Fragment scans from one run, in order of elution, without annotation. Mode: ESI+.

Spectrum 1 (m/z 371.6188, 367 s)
  '105.0331','999'
  '106.0355','167'
  '163.0755','836'
  '164.0791','171'
  '191.0180','138'
  '244.0189','102'
  '253.0074','105'
  '311.0951','153'
  '369.1194','131'
  '370.1138','981'

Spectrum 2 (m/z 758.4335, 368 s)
  '146.9799','50'
  '221.0519','59'
  '321.1446','127'
  '365.1350','149'
  '399.2490','211'
  '400.2553','88'
  '421.2316','999'
  '422.2316','41'
  '435.0901','54'

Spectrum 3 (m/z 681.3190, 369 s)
  '129.0916','130'
  '133.0874','60'
  '193.0128','82'
  '215.1262','130'
  '337.1039','461'
  '343.2108','128'
  '344.2191','84'
  '361.2201','136'
  '365.1370','999'
  '366.1378','227'

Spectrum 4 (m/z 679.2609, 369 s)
  '125.0866','56'
  '129.0923','87'
  '215.1283','66'
  '337.1041','440'
  '338.1083','188'
  '343.2090','103'
  '361.2262','74'
  '365.1349','999'
  '366.1397','424'
  '533.0755','58'

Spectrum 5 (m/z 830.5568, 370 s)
  '129.0916','569'
  '175.0019','145'
  '227.2002','954'
  '261.0749','330'
  '321.1015','166'
  '407.1699','269'
  '493.2484','145'
  '535.2570','232'
  '813.5107','327'
  '830.5468','999'

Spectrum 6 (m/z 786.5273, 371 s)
  '109.0972','102'
  '227.2001','999'
  '228.2037','216'
  '307.1526','102'
  '314.1434','106'
  '610.4260','97'
  '769.4961','152'
  '770.5044','224'
  '772.5432','157'
  '786.5226','664'

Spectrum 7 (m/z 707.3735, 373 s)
  '129.0904','128'
  '175.0056','150'
  '196.1385','95'
  '253.2766','95'
  '365.1347','889'
  '366.1386','333'
  '475.1989','132'
  '619.8885','91'
  '701.0396','99'
  '707.3633','999'

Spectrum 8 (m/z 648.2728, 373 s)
  '335.1252','999'
  '336.1290','201'
  '337.1053','293'

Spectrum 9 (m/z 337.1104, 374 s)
  '151.0941','157'
  '181.0831','164'
  '187.0249','164'
  '231.0075','194'
  '239.1345','157'
  '291.1231','97'
  '316.1656','164'
  '319.1878','164'
  '321.3231','142'
  '335.1248','999'

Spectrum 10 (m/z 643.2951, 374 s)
  '119.0821','81'
  '212.1395','84'
  '275.1504','87'
  '278.1497','84'
  '365.0907','84'
  '365.1346','999'
  '366.1381','427'
  '367.1465','101'
  '492.2133','118'
  '633.9708','175'

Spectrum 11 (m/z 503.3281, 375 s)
  '111.0408','146'
  '185.1171','318'
  '215.1269','445'
  '271.1896','999'
  '272.1949','258'
  '301.1438','195'
  '301.2010','501'
  '429.2502','408'
  '430.2574','228'
  '485.3099','340'

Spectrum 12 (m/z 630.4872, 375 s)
  '243.2329','727'
  '273.1817','568'
  '287.2518','818'
  '301.1395','999'
  '412.0512','522'
  '431.1427','568'
  '481.2315','522'
  '584.3902','522'
  '613.4497','953'
  '614.4505','613'

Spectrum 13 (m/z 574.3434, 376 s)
  '121.0284','66'
  '149.0240','999'
  '150.0284','110'
  '205.0853','528'
  '206.0890','113'
  '279.1599','871'
  '280.1616','205'
  '301.1409','501'
  '437.2080','171'
  '437.7135','68'

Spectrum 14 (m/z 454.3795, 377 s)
  '133.0880','266'
  '243.2319','198'
  '283.1758','269'
  '284.1781','111'
  '349.2929','130'
  '393.3195','161'
  '437.3461','999'
  '438.3522','288'
  '439.3470','133'
  '454.3755','111'

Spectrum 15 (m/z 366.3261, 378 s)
  '135.0464','296'
  '151.0945','296'
  '177.1133','345'
  '195.1272','999'
  '293.0666','308'
  '301.1264','296'
  '327.2020','629'
  '337.2099','284'
  '349.2925','851'
  '364.0770','308'

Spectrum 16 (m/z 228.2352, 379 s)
  '105.9327','67'
  '116.1089','67'
  '145.9280','167'
  '149.0631','67'
  '150.9844','70'
  '155.1041','70'
  '163.9426','77'
  '186.9546','117'
  '195.1143','90'
  '228.2326','999'

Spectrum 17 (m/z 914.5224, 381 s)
  '111.0440','562'
  '215.1308','421'
  '261.0762','421'
  '301.2005','663'
  '341.1953','702'
  '475.1926','515'
  '619.2722','999'
  '879.4728','968'
  '897.4750','429'
  '914.5173','960'

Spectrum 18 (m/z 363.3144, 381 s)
  '105.0319','808'
  '118.0753','425'
  '133.0838','659'
  '163.0727','723'
  '164.0792','999'
  '166.0825','425'
  '193.0129','489'
  '203.0987','446'
  '361.2235','638'
  '361.2675','510'

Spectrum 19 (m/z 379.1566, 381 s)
  '180.0971','60'
  '185.0777','55'
  '209.1586','63'
  '228.1005','68'
  '339.1634','145'
  '346.2804','55'
  '362.2469','55'
  '363.3086','85'
  '373.1423','57'
  '379.1511','999'

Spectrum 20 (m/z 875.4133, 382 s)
  '105.0373','130'
  '111.0432','114'
  '193.0152','123'
  '267.0846','213'
  '347.1491','108'
  '469.2433','111'
  '771.3270','117'
  '857.4003','136'
  '858.3615','123'
  '875.4052','999'

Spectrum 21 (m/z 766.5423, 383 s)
  '111.0453','66'
  '133.0815','135'
  '161.8920','69'
  '215.0947','66'
  '219.2050','66'
  '469.3152','66'
  '685.3644','66'
  '749.5056','140'
  '750.5089','77'
  '766.5325','999'

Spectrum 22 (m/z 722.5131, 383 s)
  '148.0866','77'
  '177.1213','79'
  '283.2661','94'
  '353.2224','94'
  '365.1395','133'
  '379.1569','250'
  '641.3649','91'
  '705.4827','139'
  '706.4751','88'
  '722.5056','999'

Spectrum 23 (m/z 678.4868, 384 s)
  '133.0863','114'
  '337.1012','215'
  '365.1351','290'
  '366.1346','93'
  '379.1494','159'
  '661.4477','215'
  '662.4578','120'
  '675.3316','91'
  '676.3324','95'
  '678.4803','999'

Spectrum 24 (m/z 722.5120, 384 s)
  '184.0745','112'
  '247.2043','128'
  '291.2296','122'
  '353.2239','84'
  '365.1345','100'
  '379.1469','119'
  '705.4811','115'
  '706.4767','125'
  '707.4799','94'
  '722.5046','999'

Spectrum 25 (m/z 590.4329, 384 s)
  '121.0680','107'
  '177.1113','163'
  '291.2291','313'
  '319.2200','115'
  '350.7863','115'
  '447.2540','151'
  '573.4016','412'
  '574.4031','270'
  '575.4162','131'
  '590.4285','999'

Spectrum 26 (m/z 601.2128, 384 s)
  '256.2212','861'
  '262.1071','793'
  '303.1044','999'
  '322.1716','827'
  '353.1979','861'
  '365.1316','965'
  '439.2383','896'
  '594.4150','827'
  '599.2415','827'
  '599.3798','827'

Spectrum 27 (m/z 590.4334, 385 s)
  '133.0877','90'
  '177.1127','155'
  '221.1434','72'
  '291.2328','72'
  '335.2515','88'
  '447.2592','112'
  '573.3992','509'
  '574.4071','117'
  '580.9358','88'
  '590.4250','999'

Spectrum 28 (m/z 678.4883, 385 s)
  '121.0622','193'
  '177.1068','204'
  '337.0999','170'
  '338.1060','182'
  '365.1352','755'
  '366.1417','375'
  '661.4487','420'
  '662.4534','244'
  '675.3331','698'
  '676.3434','999'

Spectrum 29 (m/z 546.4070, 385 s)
  '105.0669','102'
  '177.1099','231'
  '291.2308','154'
  '335.2580','118'
  '403.2314','215'
  '529.3712','743'
  '530.3745','341'
  '531.3781','175'
  '543.2249','179'
  '546.3998','999'

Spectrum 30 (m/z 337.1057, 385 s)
  '137.0941','56'
  '181.1819','49'
  '207.0990','51'
  '215.0740','54'
  '273.2603','49'
  '337.1040','999'

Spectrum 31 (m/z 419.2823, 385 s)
  '102.0664','79'
  '105.0330','92'
  '127.1459','58'
  '133.0758','63'
  '163.0747','147'
  '164.0806','58'
  '227.1465','58'
  '381.1342','63'
  '416.8146','60'
  '419.2777','999'

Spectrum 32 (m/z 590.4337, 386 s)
  '121.0655','143'
  '133.0881','216'
  '177.1109','341'
  '291.2297','141'
  '335.2567','125'
  '447.2603','223'
  '448.2664','130'
  '573.3986','999'
  '574.4060','299'
  '575.4111','146'

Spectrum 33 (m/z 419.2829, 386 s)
  '112.0847','39'
  '141.1108','35'
  '144.9891','32'
  '154.1202','35'
  '163.0759','141'
  '175.0923','38'
  '237.1485','32'
  '341.9358','38'
  '402.2705','50'
  '419.2768','999'

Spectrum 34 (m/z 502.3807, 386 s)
  '239.1520','121'
  '247.1996','118'
  '291.2329','200'
  '292.2322','138'
  '359.2032','571'
  '407.3346','464'
  '424.3673','155'
  '485.3464','999'
  '486.3517','349'
  '487.3520','115'

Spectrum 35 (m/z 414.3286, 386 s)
  '121.0624','154'
  '133.0904','118'
  '163.0739','131'
  '165.0916','109'
  '183.1058','92'
  '209.1158','104'
  '271.1539','999'
  '272.1560','145'
  '273.1612','98'
  '397.2956','392'

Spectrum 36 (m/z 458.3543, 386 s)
  '133.0861','145'
  '165.0889','180'
  '177.1112','193'
  '315.1821','999'
  '316.1814','345'
  '335.2617','129'
  '397.2975','145'
  '441.3205','558'
  '442.3228','232'
  '455.3434','139'

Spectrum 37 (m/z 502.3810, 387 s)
  '133.0860','232'
  '177.1120','257'
  '209.1165','189'
  '359.2046','856'
  '407.3375','774'
  '408.3397','161'
  '424.3642','185'
  '485.3469','999'
  '486.3517','467'
  '502.3741','385'

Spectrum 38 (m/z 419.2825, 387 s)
  '105.0316','42'
  '107.0406','20'
  '141.1180','28'
  '163.0752','167'
  '164.0791','42'
  '180.9786','31'
  '293.2570','24'
  '353.2071','34'
  '401.8798','25'
  '419.2772','999'

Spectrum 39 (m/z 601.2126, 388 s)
  '105.0334','82'
  '149.0605','51'
  '177.1114','55'
  '193.0101','44'
  '233.0802','88'
  '283.2621','110'
  '284.2655','44'
  '365.1369','70'
  '594.4053','43'
  '601.2046','999'

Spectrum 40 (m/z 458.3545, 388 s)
  '133.0845','141'
  '165.0897','136'
  '209.1183','104'
  '271.1519','121'
  '291.2312','130'
  '315.1806','999'
  '316.1876','192'
  '441.3196','899'
  '442.3261','185'
  '458.3487','155'

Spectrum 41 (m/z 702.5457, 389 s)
  '149.0485','375'
  '177.1132','416'
  '184.0782','361'
  '244.1712','375'
  '291.2381','333'
  '365.1351','846'
  '421.2263','430'
  '683.5022','388'
  '685.5038','486'
  '700.5212','999'

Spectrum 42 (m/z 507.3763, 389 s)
  '133.0868','215'
  '317.7027','114'
  '414.7684','134'
  '498.8559','999'
  '499.3543','473'
  '499.8559','235'
  '501.3363','334'
  '501.8387','187'
  '502.3372','159'
  '505.8653','220'

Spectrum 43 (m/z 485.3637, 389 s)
  '133.0866','301'
  '387.2839','213'
  '392.7513','217'
  '468.3319','263'
  '476.8424','999'
  '477.3406','781'
  '477.8438','293'
  '479.3237','418'
  '482.4079','313'
  '483.8551','238'

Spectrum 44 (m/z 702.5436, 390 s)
  '149.0218','97'
  '266.1816','94'
  '365.1339','378'
  '371.1593','94'
  '399.2616','105'
  '652.8921','109'
  '685.5114','228'
  '686.5031','217'
  '700.5328','150'
  '702.5383','999'

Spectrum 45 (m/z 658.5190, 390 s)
  '105.0372','268'
  '113.1291','258'
  '221.1371','288'
  '308.7886','268'
  '313.1114','258'
  '609.3058','319'
  '638.3635','258'
  '641.4806','999'
  '643.4924','278'
  '656.4997','587'

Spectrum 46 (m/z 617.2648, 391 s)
  '127.1483','92'
  '129.0895','99'
  '133.0881','180'
  '415.2542','129'
  '524.8358','89'
  '597.4525','252'
  '598.4626','119'
  '614.4833','396'
  '615.4819','218'
  '617.2579','999'

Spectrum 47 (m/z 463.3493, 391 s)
  '102.0685','100'
  '133.0864','98'
  '362.2148','98'
  '370.7306','186'
  '454.8279','999'
  '455.3300','620'
  '455.8291','131'
  '457.3075','514'
  '457.8081','186'
  '461.8400','205'

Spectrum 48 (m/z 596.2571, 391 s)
  '105.0333','408'
  '129.0921','255'
  '149.0593','643'
  '150.0631','177'
  '163.0756','999'
  '193.0866','255'
  '221.1187','339'
  '222.1206','194'
  '341.1045','402'
  '517.3719','185'

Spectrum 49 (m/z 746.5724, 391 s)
  '265.1609','56'
  '277.0994','43'
  '315.2886','60'
  '344.2265','51'
  '483.3770','63'
  '511.2381','44'
  '518.5872','48'
  '729.5303','114'
  '730.5360','104'
  '746.5626','999'

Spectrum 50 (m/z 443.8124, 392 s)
  '177.1103','168'
  '432.8164','676'
  '433.3135','527'
  '433.8176','260'
  '435.2945','564'
  '435.7933','595'
  '436.2969','210'
  '441.3256','435'
  '441.8288','196'
  '443.8065','999'

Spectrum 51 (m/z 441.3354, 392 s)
  '133.0863','183'
  '257.2456','138'
  '340.2081','273'
  '351.2037','170'
  '432.8152','999'
  '433.3168','323'
  '433.8181','236'
  '435.2927','572'
  '435.7963','382'
  '439.8288','175'

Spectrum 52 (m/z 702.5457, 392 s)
  '149.0970','292'
  '177.1078','269'
  '337.2315','269'
  '365.1405','415'
  '503.3109','325'
  '539.8074','281'
  '685.5095','999'
  '686.5208','460'
  '687.4958','359'
  '700.5178','281'

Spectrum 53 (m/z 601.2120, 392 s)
  '131.0721','66'
  '137.1011','74'
  '177.1160','98'
  '232.1266','121'
  '233.0795','98'
  '502.8079','135'
  '518.3626','84'
  '518.3964','148'
  '593.9134','133'
  '601.2039','999'

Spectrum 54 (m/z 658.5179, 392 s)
  '221.1422','65'
  '271.2612','84'
  '309.1905','77'
  '459.2769','70'
  '561.3904','77'
  '626.9069','61'
  '641.4850','335'
  '642.4865','126'
  '656.4998','82'
  '658.5121','999'

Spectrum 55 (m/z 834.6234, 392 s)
  '133.0873','69'
  '177.1086','60'
  '203.1327','37'
  '267.1913','39'
  '315.2843','36'
  '404.9545','35'
  '636.3907','44'
  '817.5855','97'
  '832.5923','40'
  '834.6126','999'

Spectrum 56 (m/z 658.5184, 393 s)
  '133.0866','382'
  '155.1041','228'
  '177.1126','338'
  '315.2866','213'
  '337.1102','500'
  '460.2834','257'
  '561.3956','822'
  '568.8597','213'
  '640.4782','220'
  '641.4849','999'

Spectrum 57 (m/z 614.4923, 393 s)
  '177.1109','226'
  '221.1410','220'
  '265.1660','214'
  '309.1851','184'
  '315.2847','256'
  '337.1067','267'
  '415.2499','327'
  '582.3633','214'
  '597.4598','999'
  '598.4638','416'

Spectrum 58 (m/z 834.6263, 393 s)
  '133.0918','685'
  '276.1667','656'
  '281.1349','714'
  '316.2890','714'
  '343.1353','656'
  '443.2558','656'
  '585.6785','685'
  '685.3304','771'
  '817.5873','999'
  '832.9369','828'

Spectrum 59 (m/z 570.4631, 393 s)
  '133.0858','263'
  '177.1094','130'
  '316.2855','134'
  '365.1245','138'
  '371.2274','238'
  '373.2362','167'
  '553.4261','752'
  '554.4379','276'
  '568.8788','209'
  '570.4589','999'

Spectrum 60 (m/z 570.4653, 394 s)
  '177.1142','232'
  '221.1408','136'
  '265.1629','178'
  '271.2609','213'
  '315.2870','156'
  '371.2268','106'
  '551.4104','104'
  '553.4305','744'
  '554.4283','430'
  '570.4571','999'

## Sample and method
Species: Homo sapiens
Instrument: maXis
Preparation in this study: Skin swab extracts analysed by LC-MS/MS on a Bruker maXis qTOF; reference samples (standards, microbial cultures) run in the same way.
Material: skin swab
Data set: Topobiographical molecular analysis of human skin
